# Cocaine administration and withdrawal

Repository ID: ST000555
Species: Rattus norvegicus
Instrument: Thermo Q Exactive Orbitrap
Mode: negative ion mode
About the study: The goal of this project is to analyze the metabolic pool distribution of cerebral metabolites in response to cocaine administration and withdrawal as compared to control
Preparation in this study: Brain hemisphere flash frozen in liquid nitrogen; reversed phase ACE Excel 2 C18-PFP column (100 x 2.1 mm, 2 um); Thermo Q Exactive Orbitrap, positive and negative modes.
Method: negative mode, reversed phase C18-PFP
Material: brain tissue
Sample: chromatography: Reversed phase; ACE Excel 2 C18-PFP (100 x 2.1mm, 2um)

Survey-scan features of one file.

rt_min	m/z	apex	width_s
5.47	342.3	1.2e4	2
5.47	567.6	2.9e4	2
5.47	924.7	2.2e4	4
5.47	682.2	1.9e4	5
5.47	131.1	1.5e4	3
5.48	862.6	3.7e4	2
5.48	187.1	3.2e4	3
5.48	657.5	3.2e4	4
5.48	685.4	3.1e4	4
5.48	457.4	2.9e4	3
5.48	930.5	2.9e4	3
5.48	318.4	2.8e4	3
5.48	799.9	2.7e4	4
5.48	259.4	2.7e4	3
5.48	314.2	2.6e4	3
5.48	323.4	2.1e4	4
5.48	439.3	2.0e4	4
5.48	852.5	1.6e4	3
5.48	199.1	1.6e4	3
5.48	950.1	1.1e4	5
5.48	667.1	3.7e4	3
5.48	661.8	3.2e4	1
5.48	890.6	3.2e4	3
5.48	399.3	2.1e4	1
5.48	311.3	2.1e4	8
5.48	197.1	6.2e3	5
5.49	538.9	3.9e4	2
5.49	663.0	2.7e4	1
5.49	601.1	2.5e4	2
5.49	537.6	2.5e4	5
5.49	952.0	2.3e4	2
5.49	672.4	2.2e4	8
5.49	300.5	2.1e4	3
5.49	712.8	1.5e4	5
5.49	906.1	1.5e4	2
5.49	932.4	1.4e4	4
5.49	677.2	1.1e4	5
5.49	924.0	9.9e3	3
5.49	963.4	9.0e3	2
5.49	158.0	6.0e3	4
5.50	299.3	3.0e4	2
5.50	902.1	2.9e4	7
5.50	958.9	2.5e4	5
5.50	247.3	2.4e4	4
5.50	887.3	2.3e4	3
5.50	316.1	2.0e4	2
5.50	929.6	1.9e4	6
5.50	376.3	1.8e4	2
5.50	681.0	1.7e4	7
5.50	229.0	1.5e4	4
5.50	355.5	1.3e4	3
5.50	425.5	1.1e4	2
5.50	448.4	9.9e3	2
5.50	935.6	7.6e3	2
5.50	301.3	3.6e4	6
5.50	863.3	2.9e4	7
5.50	791.8	1.4e4	4
5.50	867.4	7.8e3	4
5.50	370.4	6.7e3	2
5.50	997.0	5.7e3	2
5.50	624.5	5.6e3	2
5.51	660.1	3.0e4	7
5.51	672.9	2.9e4	13
5.51	639.7	1.3e4	2
5.51	340.3	1.3e4	4
5.51	384.3	1.2e4	6
5.51	986.0	1.2e4	3
5.51	955.2	1.1e4	4
5.51	506.7	1.1e4	3
5.51	786.7	1.0e4	2
5.51	686.6	9.5e3	3
5.51	401.2	8.8e3	5
5.51	221.1	6.8e3	6
5.51	784.6	6.4e3	2
5.51	553.3	5.8e3	4
5.52	715.6	3.9e4	9
5.52	849.8	3.2e4	4
5.52	898.1	2.4e4	5
5.52	940.4	2.0e4	3
5.52	960.4	1.5e4	3
5.52	939.2	1.4e4	4
5.52	956.6	1.3e4	4
5.52	721.8	1.2e4	3
5.52	595.4	1.2e4	3
5.52	973.9	1.2e4	3
5.52	522.3	1.1e4	6
5.52	778.1	8.3e3	2
5.52	953.4	7.5e3	2
5.52	313.3	6.8e3	4
5.52	795.5	6.7e3	3
5.52	855.3	2.9e4	4
5.52	609.3	1.4e4	4
5.52	577.0	1.4e4	3
5.52	578.2	1.2e4	4
5.52	952.7	1.1e4	4
5.52	410.6	6.7e3	2
5.52	820.2	6.4e3	3
5.53	670.6	1.8e4	4
5.53	926.4	1.7e4	4
5.53	965.6	1.1e4	5
5.53	729.7	9.8e3	4
5.53	811.8	9.8e3	4
5.53	367.4	9.6e3	4
5.53	948.0	7.7e3	2
5.53	251.2	7.6e3	5
5.53	807.2	7.0e3	4
5.53	532.8	6.8e3	4
5.53	183.1	6.0e3	5
5.53	541.6	6.0e3	2
5.53	437.1	5.7e3	4
5.54	896.6	3.4e4	7
5.54	372.3	2.6e4	2
5.54	926.0	1.7e4	4
5.54	683.8	1.7e4	4
5.54	383.4	1.5e4	5
5.54	591.5	1.4e4	3
5.54	864.4	1.3e4	3
5.54	620.9	1.1e4	5
5.54	851.7	1.0e4	4
5.54	435.4	9.7e3	5
5.54	766.9	7.4e3	3
5.54	816.6	7.1e3	3
5.54	219.2	6.8e3	4
5.54	382.2	2.0e4	2
5.54	398.6	1.5e4	11
5.54	603.6	1.4e4	5
5.54	859.6	1.4e4	5
5.54	851.4	1.4e4	6
5.54	944.6	1.3e4	2
5.54	869.3	1.3e4	2
5.54	870.4	1.3e4	3
5.54	213.1	1.3e4	6
5.54	856.3	1.2e4	4
5.54	393.4	1.2e4	4
5.54	814.6	9.4e3	2
5.54	720.5	8.7e3	4
5.54	619.2	8.2e3	3
5.54	312.4	7.5e3	3
5.54	881.5	7.5e3	4
5.54	776.5	6.2e3	4
5.54	349.3	5.6e3	5
5.55	912.9	1.1e4	5
5.55	799.1	9.8e3	6
5.55	883.4	7.8e3	2
5.55	137.0	6.8e3	2
5.55	264.3	5.7e3	3
5.56	914.6	2.4e4	4
5.56	980.2	1.8e4	3
5.56	341.2	1.4e4	3
5.56	821.1	1.2e4	2
5.56	622.8	8.8e3	3
5.56	423.1	8.3e3	5
5.56	627.9	8.3e3	2
5.56	806.1	8.2e3	4
5.56	700.8	7.4e3	4
5.56	400.4	5.6e3	3
5.56	632.8	2.5e4	5
5.56	392.3	2.4e4	6
5.56	656.4	2.4e4	4
5.56	862.6	2.3e4	4
5.56	433.3	2.2e4	2
5.56	584.2	1.9e4	1
5.56	113.0	1.0e4	6
5.56	437.5	6.7e3	4
5.56	723.7	6.0e3	3
5.57	394.3	3.3e4	2
5.57	658.7	3.2e4	3
5.57	655.4	3.2e4	9
5.57	938.0	2.0e4	6
5.57	883.9	2.0e4	4
5.57	906.5	1.7e4	2
5.57	673.8	1.6e4	3
5.57	914.1	1.6e4	4
5.57	915.1	1.5e4	6
5.57	982.9	1.2e4	6
5.57	918.1	1.2e4	6
5.57	428.7	8.4e3	6
5.57	438.4	6.4e3	2
5.57	464.4	5.9e3	3
5.57	405.4	5.8e3	2
5.58	977.8	2.8e4	1
5.58	721.6	2.5e4	3
5.58	665.4	2.1e4	3
5.58	677.7	2.0e4	2
5.58	429.3	1.8e4	2
5.58	975.4	1.6e4	3
5.58	630.1	1.3e4	4
5.58	519.6	1.3e4	4
5.58	302.3	1.3e4	3
5.58	145.0	1.3e4	7
5.58	596.5	1.2e4	3
5.58	845.2	1.2e4	5
5.58	700.3	1.1e4	4
5.58	582.3	1.0e4	3
5.58	592.6	1.0e4	4
5.58	935.4	8.8e3	3
5.58	407.5	8.5e3	2
5.58	963.7	8.1e3	4
5.58	416.3	3.6e4	3
5.58	764.2	3.5e4	1
